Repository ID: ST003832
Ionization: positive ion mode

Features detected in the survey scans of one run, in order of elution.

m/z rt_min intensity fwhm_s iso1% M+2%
313.051 11.16 4.6e4 13 - -
830.340 11.18 2.3e5 27 123 -
766.544 11.18 1.4e5 12 - -
708.509 11.18 1.4e5 9 - -
619.821 11.18 1.2e5 16 111 -
620.197 11.18 1.1e5 27 - -
74.060 11.18 9.4e4 233 - -
832.090 11.18 9.0e4 12 - -
711.864 11.18 7.9e4 19 - -
832.174 11.18 6.6e4 13 - -
439.020 11.18 6.2e4 16 - -
239.139 11.20 2.7e5 121 16 -
192.050 11.20 2.0e5 24 - -
97.029 11.20 1.3e5 18 - -
619.946 11.20 1.2e5 12 - -
708.652 11.20 7.8e4 19 - -
712.149 11.20 7.8e4 6 - -
173.056 11.20 6.2e4 30 - -
887.333 11.20 5.0e4 13 - -
332.061 11.20 4.5e4 13 - -
334.076 11.23 5.4e5 12 11 -
207.061 11.23 4.8e5 15 - -
422.035 11.23 4.1e5 16 - -
288.071 11.23 4.0e5 22 14 -
348.070 11.23 3.8e5 27 - -
333.045 11.23 2.5e5 43 17 -
766.774 11.23 2.1e5 15 - -
190.035 11.23 1.6e5 21 - -
248.076 11.23 1.4e5 31 - -
208.045 11.23 1.4e5 24 - -
350.072 11.23 1.3e5 19 - -
305.050 11.23 1.1e5 16 - -
191.019 11.23 1.1e5 15 - -
708.223 11.23 9.5e4 25 - -
568.059 11.23 9.0e4 13 - -
870.306 11.23 8.8e4 19 82 -
281.099 11.23 8.3e4 59 - -
892.289 11.23 8.0e4 18 - -
349.087 11.23 7.3e4 16 - -
708.795 11.23 7.1e4 24 - -
567.061 11.23 6.8e4 12 - -
996.611 11.23 6.6e4 15 - -
184.009 11.23 5.8e4 24 - -
365.082 11.23 5.5e4 24 - -
912.004 11.23 5.5e4 12 - -
336.056 11.23 4.6e4 42 - -
191.066 11.25 4.5e5 15 - -
340.088 11.25 3.8e5 13 12 -
174.040 11.25 2.9e5 28 - -
366.096 11.25 2.6e5 13 30 -
369.100 11.25 2.4e5 10 - -
261.060 11.25 1.9e5 13 - -
225.072 11.25 1.5e5 24 - -
620.072 11.25 1.5e5 19 - -
484.129 11.25 1.4e5 45 - -
266.088 11.25 1.4e5 46 - -
345.043 11.25 1.3e5 12 - -
233.077 11.25 1.3e5 148 - -
589.044 11.25 1.2e5 15 - -
481.123 11.25 1.1e5 18 - -
279.071 11.25 9.1e4 24 - -
767.161 11.25 8.8e4 19 - -
309.094 11.25 8.4e4 72 - -
231.061 11.25 8.2e4 24 - -
334.089 11.25 8.1e4 27 - -
176.038 11.25 7.7e4 10 - -
323.061 11.25 6.7e4 10 - -
212.106 11.25 6.0e4 37 - -
913.002 11.25 5.4e4 15 - -
388.108 11.25 5.3e4 7 - -
545.960 11.25 5.3e4 28 - -
331.077 11.25 4.7e4 18 - -
268.082 11.25 4.4e4 50 - -
529.987 11.28 3.0e5 27 - -
441.067 11.28 2.3e5 37 - -
830.925 11.28 2.2e5 9 62 -
351.066 11.28 1.0e5 13 - -
364.065 11.28 9.3e4 15 - -
830.174 11.28 9.0e4 24 - -
708.366 11.28 8.8e4 31 - -
296.097 11.28 8.7e4 18 - -
144.029 11.28 8.0e4 28 - -
458.022 11.28 6.7e4 30 - -
476.033 11.28 6.4e4 25 - -
356.058 11.28 6.2e4 10 - -
367.056 11.28 5.7e4 10 - -
228.123 11.28 5.2e4 52 - -
301.053 11.28 5.0e4 12 - -
351.103 11.28 5.0e4 9 - -
349.124 11.28 4.5e4 12 - -
906.007 11.30 2.8e5 31 - -
906.189 11.30 1.9e5 7 - -
303.047 11.30 1.8e5 18 - -
382.078 11.30 1.7e5 21 - -
590.041 11.30 1.6e5 16 - -
767.006 11.30 1.3e5 24 - -
620.447 11.30 6.4e4 10 - -
163.075 11.30 6.1e4 51 - -
361.087 11.30 6.0e4 13 - -
538.084 11.30 5.1e4 10 - -
